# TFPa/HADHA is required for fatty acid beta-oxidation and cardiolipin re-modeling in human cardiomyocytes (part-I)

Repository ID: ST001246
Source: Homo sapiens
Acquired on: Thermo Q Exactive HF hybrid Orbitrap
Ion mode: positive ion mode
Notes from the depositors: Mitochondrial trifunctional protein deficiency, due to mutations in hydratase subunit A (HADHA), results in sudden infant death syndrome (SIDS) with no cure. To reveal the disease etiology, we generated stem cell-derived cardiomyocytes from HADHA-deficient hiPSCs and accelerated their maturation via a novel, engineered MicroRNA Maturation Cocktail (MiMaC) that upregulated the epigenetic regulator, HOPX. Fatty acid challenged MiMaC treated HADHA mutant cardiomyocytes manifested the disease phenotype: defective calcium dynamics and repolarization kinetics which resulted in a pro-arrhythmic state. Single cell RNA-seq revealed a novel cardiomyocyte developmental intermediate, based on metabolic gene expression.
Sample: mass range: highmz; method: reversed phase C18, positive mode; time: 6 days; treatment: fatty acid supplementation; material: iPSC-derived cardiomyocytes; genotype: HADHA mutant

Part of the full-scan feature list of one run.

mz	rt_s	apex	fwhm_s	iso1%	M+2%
1297.6284	199	5.7e5	1	86	-
1344.5808	201	9.4e7	2	178	-
1786.7656	201	8.8e7	3	124	-
1769.7300	201	1.5e7	2	111	73
1856.8298	201	9.3e6	2	125	78
1814.7810	201	6.6e6	2	120	65
1358.5869	201	4.5e6	2	198	-
1800.7683	201	3.3e6	2	253	-
1870.8445	201	2.4e6	2	104	74
1822.2922	201	1.5e6	2	115	-
1379.6099	201	1.2e6	2	172	-
1336.5663	201	1.1e6	2	124	-
1386.6183	201	9.2e5	2	208	-
1779.7494	201	8.6e5	2	118	-
1842.8175	201	7.9e5	2	85	73
1815.2877	201	7.8e5	2	92	35
1828.7999	201	7.0e5	2	178	-
1372.6011	201	6.3e5	2	143	-
1813.7633	201	5.3e5	2	-	-
1797.7165	201	5.0e5	2	120	-
1821.7967	201	4.0e5	2	-	-
1387.8161	201	3.7e5	3	-	-
1349.5299	201	5.5e6	2	175	-
1361.0767	201	1.2e6	2	175	-
1378.5086	201	3.7e5	3	147	-
1297.6279	202	8.5e5	2	84	32
1754.7671	252	4.3e7	2	118	70
1737.7405	252	2.4e7	2	116	70
1759.7180	252	2.2e7	3	117	70
1782.7939	252	1.1e7	3	114	69
1810.8276	252	7.0e5	3	118	75
1347.7358	252	1.0e7	3	87	41
1824.8423	252	6.8e6	3	126	83
1838.8582	252	2.6e6	3	121	79
1796.8008	252	4.9e5	4	102	63
1775.6921	252	3.7e5	3	117	83
1781.7758	252	5.5e5	3	-	-
1641.8985	253	7.7e5	2	112	57
1663.8787	253	6.4e5	2	107	69
1337.7323	253	2.7e6	2	89	44
1568.0414	253	5.0e5	2	93	59
1590.0230	253	4.2e5	2	90	61
1265.7367	256	4.3e5	3	71	28
1740.0443	257	6.5e5	2	100	54
1762.0256	257	4.7e5	2	107	56
1784.0081	257	3.7e5	2	113	61
1836.0388	260	4.5e5	3	124	68
1814.0560	260	7.0e5	3	-	-
1792.0742	261	1.4e6	3	105	59
1815.0585	261	8.0e5	3	58	21
1770.0929	261	7.7e5	3	114	60
1249.7406	262	1.0e7	3	69	28
1227.7588	262	2.0e6	3	74	28
1560.1039	268	4.8e5	2	88	54
1203.7377	274	7.6e5	3	67	27
1579.0972	275	3.8e5	2	91	56
1572.0732	275	6.1e5	2	98	47
1594.0552	275	3.9e5	2	98	-
1522.0792	276	1.4e6	2	96	49
1550.0923	276	3.6e5	2	91	53
1500.0976	276	4.2e6	2	92	49
1478.1152	276	2.6e6	2	88	42
1485.1376	276	2.4e6	5	70	26
1475.1015	276	7.5e5	4	135	-
1464.1183	276	4.2e5	3	175	-
1441.0743	276	4.2e5	3	-	-
1826.3851	276	3.9e5	2	163	-
1535.1612	277	4.8e5	4	100	-
1804.9069	277	4.5e5	3	90	-
1805.4038	277	3.6e5	3	114	-
1406.1434	278	7.6e7	3	86	40
1459.1209	278	1.7e7	3	88	43
1433.1046	278	7.8e6	4	91	43
1428.6256	278	3.5e6	3	53	13
1455.0972	278	1.6e6	4	75	44
1417.1328	278	1.1e6	3	169	-
1455.6160	278	9.5e5	3	30	49
1486.0763	278	9.4e5	3	107	-
1447.1199	278	6.7e5	3	113	64
1779.4090	278	6.7e5	3	221	-
1406.3474	278	4.4e5	3	94	-
1406.9405	278	4.3e5	4	-	-
1768.4165	278	3.9e5	3	217	-
1428.1240	279	1.5e7	4	98	42
1481.1032	279	2.6e6	4	83	45
1564.1195	279	5.9e5	2	84	44
1454.6134	279	5.6e5	4	-	-
1453.1324	279	4.7e5	3	78	-
1433.6027	279	4.5e5	3	68	-
1459.5994	279	3.6e5	4	68	-
1442.6093	279	3.5e5	3	93	-
1467.0926	279	5.7e5	5	118	79
1586.1004	280	6.1e5	3	81	53
1489.0812	280	5.6e5	5	67	-
1507.1187	280	5.4e5	6	99	-
1608.0817	280	4.5e5	2	69	42
1409.1053	281	6.3e5	3	97	44
1462.0858	282	2.1e6	2	90	45
1512.1000	282	1.8e6	2	92	62
1488.1012	282	1.4e6	2	93	43
1434.0506	282	7.6e5	2	73	50
1470.0867	282	6.6e5	2	88	47
1615.0727	282	5.2e5	3	87	52
1538.1161	282	4.3e5	8	84	-
1637.0610	282	4.0e5	3	98	57
1562.1202	282	3.9e5	4	93	-
1484.0664	282	3.7e5	2	75	-
1412.0703	283	5.0e6	2	86	40
1593.0975	283	7.4e5	2	93	51
1435.1262	284	5.5e5	2	80	39
1543.0803	284	3.8e5	3	84	44
1746.0902	285	7.6e5	4	91	52
1724.1072	285	2.3e6	5	75	39
1673.0883	285	2.3e6	2	129	85
1723.1032	285	1.3e6	5	-	-
1696.0749	285	7.1e5	2	83	48
1699.1020	286	3.6e5	5	110	74
1438.0847	286	5.6e5	3	84	37
1818.0817	287	5.3e5	3	121	66
1641.0883	287	9.4e5	3	96	52
1498.1213	287	4.2e5	3	114	46
1796.1015	288	3.3e6	3	103	60
1774.1217	288	1.8e7	3	105	59
1619.1093	288	5.0e6	4	98	49
1791.1471	288	2.8e6	3	108	59
1750.1211	288	2.2e6	4	105	54
1772.1038	288	4.3e5	3	99	-
1649.0833	289	1.2e6	3	118	89
1800.1279	289	6.3e5	3	102	63
1549.1387	289	5.3e5	2	-	-
1669.1248	290	1.4e7	3	98	55
1691.1053	290	1.9e6	3	98	54
1645.1258	290	1.7e6	4	-	-
1564.3690	290	8.2e5	3	108	63
1544.0864	290	6.7e5	4	-	-
1514.3392	290	4.5e5	4	96	-
1635.0859	290	4.0e5	3	109	81
1564.1315	291	1.6e8	4	98	-
1514.1151	291	6.5e7	4	96	-
1487.1531	291	3.4e6	3	72	35
1695.1387	291	1.4e6	3	99	48
1609.0646	291	1.2e6	3	115	68
1574.1496	291	1.1e6	3	92	-
1563.8897	291	1.1e6	3	85	43
1545.0849	291	1.1e6	5	-	-
1437.1329	291	6.5e5	5	91	41
1575.6204	291	5.9e5	3	83	-
1496.0744	291	5.9e5	4	61	51
1570.1448	291	3.7e5	2	-	-
1524.1304	291	3.6e5	4	-	-
1504.0730	291	5.9e6	4	104	-
1586.1114	291	2.8e6	3	109	-
1551.1222	291	4.4e5	5	56	-
1536.0968	292	2.0e6	4	93	-
1454.0559	292	1.8e6	4	104	48
1550.6099	292	6.5e5	3	59	-
1526.0461	292	5.4e5	3	114	-
1667.1011	292	4.0e5	5	-	-
1612.1264	292	8.7e5	3	111	79
1590.1454	293	3.0e7	4	97	51
1464.0991	293	1.1e7	8	88	43
1530.0854	293	3.4e6	5	138	84
1562.1115	293	1.6e6	4	98	-
1595.0946	293	1.2e6	4	-	-
1553.0716	293	1.0e6	3	69	38
1486.0784	293	5.0e5	3	-	-
1471.0352	293	4.9e5	3	79	-
1552.0625	293	4.5e5	2	-	-
1540.1300	293	4.0e7	4	96	-
1579.0851	293	7.1e5	3	77	53
1503.0536	293	6.1e5	3	-	-
1561.0610	293	5.2e5	3	-	-
1521.0859	293	4.7e5	3	150	102
1668.1066	293	3.8e5	7	-	-
1601.0683	293	3.5e5	3	113	-
1540.3574	293	3.5e5	3	-	-
1616.1615	294	1.4e7	3	100	53
1480.0721	294	2.3e6	3	142	83
1638.1509	294	3.8e5	3	102	-
1490.1152	294	3.3e7	3	93	45
1556.1024	294	2.6e6	4	131	102
1622.1237	294	1.3e6	4	42	-
1512.0952	294	9.8e5	3	87	-
1566.1461	295	1.0e8	3	97	52
1506.0902	295	1.0e7	4	135	86
1596.1178	295	5.7e6	4	99	59
1548.1076	295	2.8e6	4	84	39
1571.1018	295	2.7e6	4	58	-
1588.1305	295	2.2e6	4	125	-
1646.1314	295	2.0e6	3	79	50
1529.0673	295	1.5e6	5	-	-
1546.0958	295	1.5e6	9	-	-
1516.3611	295	1.3e6	5	100	48
1516.9511	295	9.5e5	3	57	-
1587.0744	295	9.1e5	3	-	-
1552.6324	295	8.6e5	5	63	-
1642.1826	295	7.3e5	3	130	-
1563.6197	295	5.7e5	5	-	-
1497.0479	295	5.3e5	4	-	-
1566.9075	295	5.3e5	3	-	-
